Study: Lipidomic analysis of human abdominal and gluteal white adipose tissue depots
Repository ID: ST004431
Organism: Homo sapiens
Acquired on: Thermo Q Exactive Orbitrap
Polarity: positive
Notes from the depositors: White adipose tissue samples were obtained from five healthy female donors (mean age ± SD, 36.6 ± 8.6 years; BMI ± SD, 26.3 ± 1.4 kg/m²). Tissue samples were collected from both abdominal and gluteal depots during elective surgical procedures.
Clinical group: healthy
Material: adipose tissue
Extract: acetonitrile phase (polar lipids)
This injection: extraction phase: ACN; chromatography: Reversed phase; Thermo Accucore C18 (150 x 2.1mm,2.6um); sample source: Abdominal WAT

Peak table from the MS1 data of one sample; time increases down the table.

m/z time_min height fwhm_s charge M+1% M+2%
290.8671 13.11 1.1e5 496 - - -
360.1511 13.11 6.4e4 79 - - -
372.0668 13.11 6.1e4 27 - - -
475.4158 13.15 3.7e5 14 - - -
776.6175 13.15 2.4e5 19 1 59 -
257.1371 13.15 7.0e4 46 - - -
802.5740 13.20 1.6e5 11 - - -
831.6973 13.24 1.6e5 16 1 58 -
821.6528 13.24 1.0e5 14 - - -
526.3623 13.24 8.5e4 52 - - -
483.3427 13.24 7.0e4 54 - - -
773.5518 13.24 6.9e4 52 - - -
504.8605 13.29 1.0e5 379 - - -
825.6896 13.29 9.3e4 11 - - -
426.8426 13.29 8.3e4 418 - - -
306.8524 13.33 7.4e4 27 - - -
936.7074 13.38 3.0e5 14 - - -
850.6721 13.38 8.6e4 11 - - -
363.2940 13.38 7.0e4 176 - - -
490.3758 13.38 6.3e4 22 - - -
846.6239 13.42 2.7e5 19 1 55 -
436.8718 13.42 1.4e5 413 - - -
507.1393 13.42 7.0e4 25 - - -
802.6335 13.47 2.9e5 22 1 54 -
385.8737 13.47 7.1e4 35 - - -
603.5227 13.52 3.9e5 14 - - -
818.1904 13.52 1.7e5 16 1 68 53
596.6106 13.52 1.7e5 14 - - -
756.6361 13.52 1.2e5 38 - - -
358.8546 13.52 9.4e4 453 - - -
719.8556 13.52 7.9e4 62 - - -
317.8862 13.52 7.9e4 57 - - -
698.5940 13.56 2.1e5 119 1 39 -
514.8771 13.56 6.1e4 14 - - -
1108.7745 13.61 3.2e5 13 1 61 -
662.5731 13.61 1.7e5 11 - - -
970.7284 13.61 1.4e5 11 - - -
762.6553 13.61 9.9e4 11 - - -
356.9103 13.61 8.2e4 248 - - -
642.5331 13.61 7.2e4 33 - - -
